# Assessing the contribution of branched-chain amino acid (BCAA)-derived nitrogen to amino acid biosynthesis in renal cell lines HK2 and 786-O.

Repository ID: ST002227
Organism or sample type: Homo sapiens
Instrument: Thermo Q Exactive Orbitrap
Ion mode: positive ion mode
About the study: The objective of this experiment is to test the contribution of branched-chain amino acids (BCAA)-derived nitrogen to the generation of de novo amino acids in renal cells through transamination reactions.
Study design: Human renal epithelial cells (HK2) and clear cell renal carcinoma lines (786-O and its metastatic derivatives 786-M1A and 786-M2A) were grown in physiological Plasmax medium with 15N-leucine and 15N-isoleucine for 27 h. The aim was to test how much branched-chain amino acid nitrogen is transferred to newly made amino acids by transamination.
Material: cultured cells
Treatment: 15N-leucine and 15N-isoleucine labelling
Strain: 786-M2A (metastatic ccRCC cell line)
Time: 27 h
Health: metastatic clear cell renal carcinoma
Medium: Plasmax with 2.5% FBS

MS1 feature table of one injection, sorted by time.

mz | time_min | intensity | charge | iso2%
322.831 | 17.78 | 6.9e5 | - | -
244.883 | 17.78 | 4.4e5 | - | -
144.922 | 17.78 | 3.8e5 | - | -
284.837 | 17.78 | 2.9e5 | - | -
596.785 | 17.78 | 2.8e5 | - | -
428.821 | 17.78 | 2.7e5 | - | -
122.945 | 17.78 | 2.5e5 | - | -
680.767 | 17.78 | 2.2e5 | - | -
144.908 | 17.78 | 2.0e5 | - | -
180.903 | 17.78 | 1.9e5 | - | -
324.829 | 17.78 | 1.7e5 | - | -
260.857 | 17.78 | 1.6e5 | - | -
242.878 | 17.78 | 1.6e5 | - | -
390.865 | 17.78 | 1.5e5 | - | -
327.174 | 17.78 | 1.2e5 | - | -
556.766 | 17.78 | 1.2e5 | - | -
202.885 | 17.78 | 1.0e5 | - | -
390.801 | 17.78 | 9.6e4 | - | -
286.873 | 17.78 | 9.4e4 | - | -
282.839 | 17.80 | 1.1e6 | - | -
364.963 | 17.80 | 4.9e5 | - | -
216.867 | 17.80 | 4.3e5 | - | -
96.927 | 17.80 | 3.2e5 | - | -
178.873 | 17.80 | 2.9e5 | - | -
144.935 | 17.80 | 1.8e5 | - | -
298.812 | 17.80 | 1.3e5 | - | -
218.865 | 17.80 | 1.2e5 | - | -
340.833 | 17.80 | 1.0e5 | - | -
201.109 | 17.80 | 1.0e5 | - | -
104.070 | 17.82 | 8.5e5 | - | -
199.179 | 17.82 | 1.2e5 | - | -
482.404 | 17.82 | 9.7e4 | - | -
128.914 | 17.84 | 1.0e5 | - | -
277.094 | 17.86 | 4.6e5 | - | -
368.957 | 17.86 | 1.8e5 | - | -
234.869 | 17.86 | 1.6e5 | - | -
219.929 | 17.86 | 1.6e5 | - | -
300.840 | 17.86 | 1.6e5 | - | -
255.062 | 17.86 | 1.1e5 | - | -
156.945 | 17.86 | 9.4e4 | - | -
152.923 | 17.86 | 8.8e4 | - | -
178.902 | 17.88 | 3.1e5 | - | -
245.978 | 17.88 | 1.3e5 | - | -
144.975 | 17.90 | 8.6e4 | - | -
243.980 | 17.93 | 7.3e5 | - | -
232.040 | 17.93 | 5.9e5 | 1 | -
366.960 | 17.93 | 4.9e5 | - | -
332.161 | 17.93 | 1.9e5 | - | -
137.983 | 17.95 | 5.3e5 | - | -
198.922 | 17.95 | 2.6e5 | - | -
288.006 | 17.95 | 1.4e5 | - | -
243.119 | 17.95 | 1.2e5 | - | -
218.186 | 17.95 | 1.0e5 | - | -
139.049 | 17.97 | 9.6e4 | - | -
326.208 | 18.01 | 9.9e4 | - | -
130.142 | 18.03 | 9.4e4 | - | -
96.957 | 18.05 | 3.2e5 | - | -
105.953 | 18.05 | 1.1e5 | - | -
147.983 | 18.07 | 1.7e5 | - | -
90.104 | 18.07 | 9.2e4 | - | -
272.032 | 18.10 | 1.5e5 | - | -
182.948 | 18.10 | 8.8e4 | - | -
89.107 | 18.12 | 7.8e5 | - | -
709.932 | 18.14 | 9.9e4 | - | -
128.959 | 18.14 | 9.6e4 | - | -
710.075 | 18.16 | 9.3e4 | - | -
711.071 | 18.18 | 9.8e4 | - | -
220.169 | 18.22 | 8.5e4 | - | -
179.010 | 18.33 | 9.0e4 | - | -
122.006 | 18.35 | 9.8e4 | - | -
388.226 | 18.37 | 1.1e5 | - | -
618.819 | 18.37 | 9.8e4 | - | -
233.914 | 18.39 | 3.0e5 | - | -
129.138 | 18.41 | 1.1e6 | - | -
98.984 | 18.41 | 9.4e5 | - | -
112.112 | 18.41 | 3.6e5 | - | -
98.984 | 18.50 | 7.9e5 | - | -
710.786 | 18.54 | 1.2e5 | - | -
414.848 | 18.56 | 9.8e4 | - | -
711.073 | 18.60 | 1.2e5 | - | -
139.050 | 18.63 | 1.2e5 | - | -
619.194 | 18.65 | 8.5e4 | - | -
618.819 | 18.69 | 1.4e5 | - | -
711.215 | 18.69 | 9.5e4 | - | -
129.138 | 18.73 | 1.0e6 | - | -
147.162 | 18.73 | 4.5e5 | - | -
160.180 | 18.73 | 2.5e5 | - | -
710.929 | 18.73 | 1.6e5 | - | -
158.165 | 18.75 | 3.3e5 | - | -
618.445 | 18.80 | 1.2e5 | - | -
209.068 | 18.80 | 8.8e4 | - | -
136.075 | 18.88 | 1.1e6 | - | -
98.984 | 18.88 | 9.1e5 | - | -
137.058 | 18.88 | 1.4e5 | - | -
158.173 | 18.88 | 9.5e4 | - | -
137.071 | 18.97 | 2.1e5 | - | -
212.103 | 18.99 | 1.5e5 | - | -
709.932 | 18.99 | 9.0e4 | - | -
98.984 | 19.01 | 8.7e5 | - | -
710.075 | 19.01 | 1.1e5 | - | -
212.062 | 19.01 | 8.7e4 | - | -
707.223 | 19.03 | 9.1e4 | - | -
98.984 | 19.07 | 9.8e5 | - | -
184.073 | 19.07 | 9.9e4 | - | -
199.179 | 19.07 | 9.8e4 | - | -
327.027 | 19.07 | 8.8e4 | - | -
619.069 | 19.10 | 9.3e4 | - | -
212.080 | 19.10 | 9.0e4 | - | -
165.067 | 19.14 | 8.7e4 | - | -
212.125 | 19.16 | 1.1e5 | - | -
710.218 | 19.18 | 1.0e5 | - | -
123.040 | 19.23 | 7.6e5 | - | -
136.112 | 19.23 | 6.3e5 | - | -
203.222 | 19.23 | 2.6e5 | - | -
167.012 | 19.23 | 1.1e5 | - | -
618.569 | 19.29 | 8.7e4 | - | -
618.943 | 19.31 | 9.8e4 | - | -
707.219 | 19.35 | 9.7e4 | - | -
129.138 | 19.38 | 8.8e5 | - | -
271.143 | 19.51 | 8.9e4 | - | -
104.107 | 19.53 | 8.6e4 | - | -
157.028 | 19.59 | 2.6e5 | - | -
710.502 | 19.59 | 1.2e5 | - | -
618.695 | 19.59 | 1.0e5 | - | -
710.074 | 19.64 | 1.3e5 | - | -
162.076 | 19.64 | 9.0e4 | - | -
199.179 | 19.64 | 9.0e4 | - | -
304.262 | 19.68 | 9.3e4 | - | -
156.076 | 19.70 | 8.8e4 | - | -
308.090 | 19.72 | 9.7e4 | - | -
143.010 | 19.75 | 9.4e4 | - | -
327.027 | 19.75 | 8.8e4 | - | -
212.104 | 19.77 | 1.7e5 | - | -
236.896 | 19.77 | 1.2e5 | - | -
212.104 | 19.83 | 1.8e5 | - | -
304.265 | 19.83 | 1.1e5 | - | -
710.501 | 19.83 | 9.2e4 | - | -
173.081 | 19.88 | 1.4e5 | - | -
212.108 | 19.90 | 8.5e4 | - | -
164.066 | 19.92 | 6.6e5 | - | -
181.028 | 19.92 | 1.4e5 | - | -
140.021 | 19.94 | 1.4e5 | - | -
710.787 | 19.96 | 9.2e4 | - | -
710.218 | 20.01 | 8.9e4 | - | -
212.060 | 20.03 | 8.7e4 | - | -
125.038 | 20.05 | 1.2e5 | - | -
710.930 | 20.05 | 1.0e5 | - | -
199.179 | 20.07 | 9.0e4 | - | -
143.039 | 20.11 | 8.4e5 | - | -
122.081 | 20.11 | 1.9e5 | - | -
306.253 | 20.18 | 2.7e5 | - | -
139.050 | 20.18 | 1.4e5 | - | -
197.016 | 20.20 | 1.1e5 | - | -
132.076 | 20.28 | 4.1e5 | - | -
215.163 | 20.28 | 1.9e5 | - | -
166.064 | 20.31 | 1.2e5 | - | -
88.075 | 20.37 | 1.0e6 | - | -
182.023 | 20.37 | 7.0e5 | - | -
88.112 | 20.37 | 4.3e5 | - | -
119.039 | 20.37 | 3.4e5 | - | -
223.050 | 20.37 | 1.7e5 | - | -
212.063 | 20.37 | 1.3e5 | - | -
124.041 | 20.37 | 1.2e5 | - | -
256.058 | 20.39 | 1.1e5 | - | -
302.146 | 20.39 | 9.4e4 | - | -
289.227 | 20.41 | 1.2e5 | - | -
201.175 | 20.41 | 8.8e4 | - | -
376.059 | 20.44 | 1.2e5 | - | -
88.075 | 20.48 | 9.1e5 | 1 | -
164.091 | 20.48 | 9.2e4 | - | -
136.075 | 20.50 | 1.1e6 | - | -
166.046 | 20.52 | 1.5e5 | - | -
120.023 | 20.52 | 1.5e5 | - | -
141.050 | 20.57 | 2.4e5 | - | -
709.932 | 20.57 | 9.3e4 | - | -
332.278 | 20.65 | 3.5e5 | - | -
374.062 | 20.65 | 3.0e5 | - | -
140.997 | 20.65 | 2.8e5 | - | -
212.985 | 20.65 | 1.0e5 | - | -
372.065 | 20.69 | 3.6e5 | - | -
284.196 | 20.69 | 2.7e5 | - | -
143.039 | 20.76 | 9.3e5 | - | -
216.066 | 20.76 | 7.6e5 | - | -
146.081 | 20.76 | 1.2e5 | - | -
144.065 | 20.76 | 9.4e4 | - | -
463.146 | 20.76 | 9.3e4 | - | -
333.282 | 20.76 | 9.1e4 | - | -
236.072 | 20.80 | 2.7e5 | - | -
275.103 | 20.82 | 1.2e5 | - | -
217.069 | 20.85 | 8.6e4 | - | -
212.104 | 20.87 | 2.0e5 | - | -
116.002 | 20.87 | 1.8e5 | - | -
212.127 | 20.87 | 1.5e5 | - | -
159.007 | 20.87 | 9.2e4 | - | -
163.029 | 20.87 | 9.1e4 | - | -
236.112 | 20.89 | 5.6e5 | - | -
235.080 | 20.89 | 4.4e5 | - | -
193.094 | 20.89 | 2.1e5 | - | -
212.104 | 20.93 | 2.2e5 | - | -
244.154 | 20.93 | 1.0e5 | - | -
